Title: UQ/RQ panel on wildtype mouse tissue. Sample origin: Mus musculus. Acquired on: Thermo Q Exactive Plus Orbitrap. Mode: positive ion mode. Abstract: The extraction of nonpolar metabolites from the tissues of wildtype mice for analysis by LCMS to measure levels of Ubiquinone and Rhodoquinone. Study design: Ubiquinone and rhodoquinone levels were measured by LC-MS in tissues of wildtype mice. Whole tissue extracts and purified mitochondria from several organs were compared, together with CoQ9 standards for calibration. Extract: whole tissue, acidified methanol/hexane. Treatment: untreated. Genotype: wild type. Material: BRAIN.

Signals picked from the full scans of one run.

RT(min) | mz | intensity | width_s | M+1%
0.47 | 792.949 | 5.5e4 | 3 | -
0.47 | 634.448 | 3.8e4 | 3 | -
0.47 | 839.634 | 3.5e4 | 2 | -
0.47 | 616.455 | 2.4e4 | 1 | -
0.47 | 718.277 | 3.7e4 | 11 | -
0.47 | 886.755 | 3.6e4 | 3 | -
0.47 | 644.494 | 2.8e4 | 3 | -
0.47 | 678.479 | 2.8e4 | 2 | -
0.47 | 862.631 | 2.6e4 | 1 | -
0.47 | 824.605 | 2.4e4 | 1 | -
0.48 | 954.780 | 8.6e4 | 2 | 59
0.48 | 730.577 | 7.8e4 | 3 | -
0.48 | 838.645 | 7.3e4 | 2 | -
0.48 | 902.757 | 7.1e4 | 3 | 55
0.48 | 636.548 | 5.6e4 | 6 | -
0.48 | 768.180 | 3.9e4 | 10 | -
0.48 | 672.520 | 2.7e4 | 3 | -
0.48 | 872.705 | 2.5e4 | 2 | -
0.48 | 817.562 | 2.4e4 | 1 | -
0.48 | 750.685 | 2.3e4 | 4 | -
0.48 | 768.787 | 8.6e4 | 7 | -
0.48 | 782.575 | 8.5e4 | 4 | -
0.48 | 783.569 | 4.7e4 | 1 | -
0.48 | 704.573 | 4.3e4 | 4 | -
0.48 | 840.547 | 4.2e4 | 3 | -
0.48 | 768.929 | 4.0e4 | 5 | -
0.48 | 620.434 | 3.9e4 | 3 | -
0.48 | 642.511 | 2.7e4 | 3 | -
0.48 | 718.740 | 2.6e4 | 7 | -
0.48 | 784.587 | 9.4e4 | 4 | 51
0.48 | 900.744 | 5.1e4 | 2 | 64
0.48 | 843.555 | 5.0e4 | 2 | 58
0.48 | 869.566 | 3.9e4 | 1 | -
0.48 | 901.566 | 4.5e4 | 2 | -
0.48 | 718.801 | 4.7e4 | 8 | -
0.48 | 611.537 | 4.4e4 | 5 | -
0.48 | 756.555 | 3.4e4 | 5 | -
0.48 | 608.387 | 2.8e4 | 1 | -
0.48 | 705.588 | 2.8e4 | 3 | -
0.49 | 772.560 | 7.6e4 | 3 | -
0.49 | 883.530 | 4.1e4 | 1 | -
0.49 | 856.555 | 4.1e4 | 1 | -
0.49 | 793.319 | 6.9e4 | 1 | -
0.49 | 768.322 | 9.5e4 | 12 | -
0.49 | 902.570 | 4.4e4 | 22 | -
0.49 | 776.265 | 4.3e4 | 5 | -
0.49 | 933.562 | 4.0e4 | 3 | -
0.49 | 877.522 | 3.1e4 | 1 | -
0.49 | 781.564 | 3.0e4 | 5 | -
0.49 | 686.203 | 2.4e4 | 11 | -
0.49 | 883.545 | 5.4e4 | 3 | -
0.49 | 886.552 | 4.5e4 | 9 | -
0.49 | 817.543 | 4.1e4 | 3 | -
0.49 | 857.525 | 3.6e4 | 3 | -
0.49 | 808.017 | 3.5e4 | 3 | -
0.49 | 900.547 | 3.2e4 | 9 | -
0.50 | 792.066 | 3.3e4 | 3 | -
0.50 | 812.029 | 3.6e4 | 4 | -
0.50 | 744.831 | 2.6e4 | 3 | -
0.50 | 800.028 | 4.4e4 | 3 | -
0.50 | 877.510 | 3.8e4 | 3 | -
0.50 | 788.023 | 2.8e4 | 3 | -
0.50 | 925.515 | 2.6e4 | 2 | -
0.51 | 807.498 | 6.7e4 | 3 | -
0.51 | 832.506 | 4.6e4 | 3 | -
0.51 | 783.566 | 2.3e4 | 1 | -
0.51 | 838.530 | 2.7e4 | 1 | -
0.51 | 820.013 | 2.3e4 | 3 | -
0.51 | 908.523 | 4.3e4 | 1 | -
0.51 | 853.514 | 3.4e4 | 4 | -
0.51 | 848.476 | 3.3e4 | 4 | 74
0.51 | 861.525 | 2.7e4 | 4 | -
0.51 | 876.509 | 7.1e4 | 4 | -
0.51 | 892.480 | 6.4e4 | 4 | -
0.51 | 906.613 | 5.7e4 | 5 | -
0.51 | 834.510 | 3.6e4 | 1 | -
0.51 | 804.031 | 3.0e4 | 2 | -
0.52 | 837.519 | 6.2e4 | 3 | -
0.52 | 800.533 | 5.6e4 | 3 | -
0.52 | 856.515 | 5.5e4 | 1 | -
0.52 | 793.318 | 4.6e4 | 2 | -
0.52 | 811.510 | 2.6e4 | 1 | -
0.52 | 840.547 | 3.7e4 | 2 | -
0.52 | 782.560 | 3.1e4 | 1 | -
0.52 | 808.575 | 7.1e4 | 1 | -
0.52 | 859.540 | 4.7e4 | 3 | -
0.53 | 772.559 | 6.0e4 | 2 | -
0.53 | 730.571 | 4.4e4 | 2 | -
0.53 | 844.487 | 2.7e4 | 3 | -
0.53 | 860.521 | 5.0e4 | 4 | -
0.53 | 783.556 | 2.5e4 | 1 | -
0.53 | 782.578 | 4.4e4 | 2 | -
0.53 | 600.500 | 2.5e4 | 1 | -
0.54 | 906.606 | 6.1e4 | 1 | -
0.54 | 929.585 | 2.7e4 | 3 | -
0.54 | 914.632 | 2.3e4 | 1 | -
0.55 | 664.117 | 3.3e4 | 5 | -
0.56 | 627.201 | 2.6e4 | 2 | -
0.56 | 858.464 | 3.3e4 | 2 | -
0.57 | 854.556 | 2.7e4 | 1 | -
0.58 | 898.485 | 2.9e4 | 7 | 64
0.58 | 883.513 | 2.9e4 | 2 | -
0.58 | 788.486 | 2.5e4 | 1 | -
0.59 | 820.508 | 3.2e4 | 1 | -
0.59 | 866.457 | 4.8e4 | 7 | -
0.59 | 941.481 | 3.6e4 | 7 | -
0.59 | 931.538 | 2.4e4 | 2 | 72
0.59 | 835.525 | 3.0e4 | 3 | -
0.60 | 828.514 | 4.2e4 | 6 | -
0.60 | 926.522 | 2.3e4 | 7 | -
0.60 | 928.607 | 3.9e4 | 3 | -
0.60 | 942.480 | 2.6e4 | 10 | -
0.60 | 867.451 | 2.6e4 | 1 | -
0.60 | 890.444 | 2.4e4 | 2 | -
0.60 | 867.461 | 2.6e4 | 3 | -
0.60 | 861.541 | 3.6e4 | 3 | -
0.60 | 862.517 | 2.9e4 | 4 | -
0.61 | 806.497 | 9.1e4 | 3 | -
0.61 | 856.524 | 5.6e4 | 5 | -
0.61 | 908.519 | 3.9e4 | 4 | -
0.61 | 838.524 | 5.1e4 | 4 | -
0.61 | 797.569 | 2.9e4 | 2 | -
0.61 | 730.559 | 2.9e4 | 2 | -
0.62 | 877.501 | 4.5e4 | 9 | -
0.62 | 850.486 | 3.3e4 | 11 | -
0.62 | 892.483 | 6.1e4 | 10 | -
0.62 | 864.517 | 2.3e4 | 1 | -
0.62 | 762.541 | 7.9e4 | 3 | -
0.63 | 900.549 | 2.2e4 | 2 | -
0.63 | 763.567 | 3.8e4 | 2 | -
0.63 | 823.482 | 2.7e4 | 13 | -
0.63 | 721.550 | 8.0e4 | 46 | -
0.63 | 832.508 | 5.3e4 | 5 | -
0.63 | 803.586 | 3.8e4 | 2 | -
0.63 | 776.794 | 3.0e4 | 1 | -
0.63 | 756.558 | 2.7e4 | 2 | -
0.63 | 849.481 | 2.4e4 | 4 | -
0.63 | 792.859 | 7.8e4 | 25 | -
0.63 | 808.600 | 7.3e4 | 4 | -
0.63 | 701.536 | 6.0e4 | 24 | -
0.63 | 844.477 | 3.2e4 | 2 | -
0.63 | 793.247 | 4.2e4 | 2 | -
0.63 | 718.801 | 3.1e4 | 9 | -
0.63 | 861.523 | 3.1e4 | 2 | -
0.63 | 689.526 | 2.8e4 | 10 | 46
0.64 | 883.545 | 4.3e4 | 3 | -
0.64 | 797.581 | 4.0e4 | 7 | -
0.64 | 805.561 | 3.8e4 | 7 | -
0.64 | 788.022 | 3.3e4 | 6 | -
0.64 | 736.574 | 2.5e4 | 8 | -
0.64 | 845.481 | 2.3e4 | 2 | -
0.64 | 803.570 | 4.3e4 | 3 | -
0.64 | 743.544 | 3.6e4 | 20 | -
0.64 | 808.018 | 2.7e4 | 6 | -
0.64 | 834.513 | 3.8e4 | 1 | -
0.65 | 792.248 | 9.0e4 | 26 | -
0.65 | 820.611 | 5.9e4 | 3 | -
0.65 | 834.594 | 4.1e4 | 3 | -
0.65 | 744.277 | 3.3e4 | 4 | -
0.65 | 912.564 | 2.9e4 | 11 | -
0.65 | 792.062 | 2.6e4 | 6 | -
0.65 | 792.310 | 6.8e4 | 25 | -
0.65 | 739.557 | 5.8e4 | 16 | -
0.65 | 715.545 | 5.5e4 | 48 | -
0.65 | 859.543 | 4.0e4 | 8 | -
0.65 | 908.505 | 3.6e4 | 1 | -
0.65 | 801.693 | 3.4e4 | 2 | -
0.65 | 812.028 | 2.9e4 | 7 | -
0.65 | 806.515 | 8.1e4 | 2 | -
0.65 | 841.550 | 2.4e4 | 6 | -
0.65 | 867.466 | 2.9e4 | 1 | -
0.66 | 819.580 | 9.1e4 | 22 | -
0.66 | 768.787 | 6.7e4 | 32 | -
0.66 | 792.799 | 6.7e4 | 10 | -
0.66 | 603.296 | 4.2e4 | 2 | -
0.66 | 809.603 | 3.7e4 | 4 | -
0.66 | 907.630 | 2.9e4 | 1 | -
0.66 | 744.776 | 2.7e4 | 1 | -
0.66 | 718.740 | 2.3e4 | 8 | -
0.66 | 879.579 | 7.7e4 | 28 | -
0.66 | 856.518 | 5.2e4 | 1 | -
0.66 | 886.560 | 3.8e4 | 1 | -
0.66 | 638.330 | 3.4e4 | 2 | -
0.66 | 838.526 | 3.2e4 | 2 | -
0.66 | 848.477 | 3.0e4 | 4 | 67
0.66 | 824.479 | 2.7e4 | 7 | -
0.66 | 796.024 | 2.7e4 | 4 | -
0.66 | 768.322 | 6.6e4 | 36 | -
0.66 | 803.588 | 4.7e4 | 7 | -
0.66 | 654.549 | 3.5e4 | 15 | -
0.66 | 718.277 | 2.8e4 | 16 | -
0.66 | 765.532 | 6.1e4 | 10 | -
0.66 | 809.588 | 3.9e4 | 1 | -
0.66 | 886.546 | 2.8e4 | 1 | -
0.66 | 768.929 | 2.8e4 | 12 | -
0.66 | 907.612 | 2.6e4 | 2 | -
0.67 | 834.487 | 4.5e4 | 1 | -
0.67 | 866.466 | 4.3e4 | 1 | -
0.67 | 716.534 | 4.2e4 | 10 | -
0.67 | 616.459 | 4.0e4 | 2 | -
